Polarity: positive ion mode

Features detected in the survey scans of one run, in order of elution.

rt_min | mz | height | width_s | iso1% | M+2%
2.55 | 104.058 | 6.1e0 | 4 | - | -
2.55 | 149.062 | 4.1e1 | 3 | - | -
2.55 | 103.058 | 3.4e1 | 3 | - | -
2.55 | 137.990 | 5.9e0 | 8 | - | -
2.56 | 338.103 | 2.4e1 | 5 | - | -
2.56 | 129.960 | 5.1e0 | 4 | - | -
2.57 | 398.126 | 3.0e0 | 5 | - | -
2.59 | 137.059 | 3.6e1 | 3 | - | -
2.59 | 179.068 | 3.1e1 | 2 | - | -
2.59 | 112.019 | 7.1e0 | 4 | - | -
2.59 | 149.957 | 6.1e0 | 5 | - | -
2.60 | 128.955 | 4.1e1 | 12 | - | -
2.60 | 100.510 | 8.1e0 | 6 | - | -
2.61 | 258.882 | 7.1e0 | 9 | - | -
2.61 | 113.015 | 4.1e0 | 3 | - | -
2.61 | 462.210 | 3.0e0 | 3 | - | -
2.62 | 145.930 | 1.3e1 | 5 | - | -
2.63 | 275.889 | 5.1e0 | 4 | - | -
2.63 | 222.087 | 4.1e0 | 2 | - | -
2.64 | 308.096 | 3.0e1 | 3 | - | -
2.64 | 169.052 | 2.2e1 | 3 | - | -
2.64 | 252.078 | 1.0e1 | 2 | - | -
2.64 | 346.187 | 5.8e0 | 3 | - | -
2.65 | 353.074 | 4.1e0 | 5 | - | -
2.65 | 111.523 | 4.1e0 | 3 | - | -
2.66 | 385.129 | 1.6e1 | 4 | - | -
2.66 | 185.129 | 8.1e0 | 2 | - | -
2.66 | 116.073 | 3.0e0 | 5 | - | -
2.66 | 382.181 | 1.8e1 | 5 | - | -
2.66 | 217.109 | 1.3e1 | 3 | - | -
2.66 | 318.200 | 1.1e1 | 5 | - | -
2.66 | 132.098 | 7.8e0 | 7 | - | -
2.67 | 227.107 | 1.1e1 | 4 | - | -
2.68 | 282.164 | 1.4e1 | 2 | - | -
2.68 | 115.962 | 1.2e1 | 10 | - | -
2.68 | 233.089 | 5.1e0 | 3 | - | -
2.69 | 171.996 | 1.0e1 | 8 | - | -
2.69 | 100.508 | 9.0e0 | 5 | - | -
2.69 | 449.227 | 5.1e0 | 3 | - | -
2.69 | 116.964 | 4.1e0 | 8 | - | -
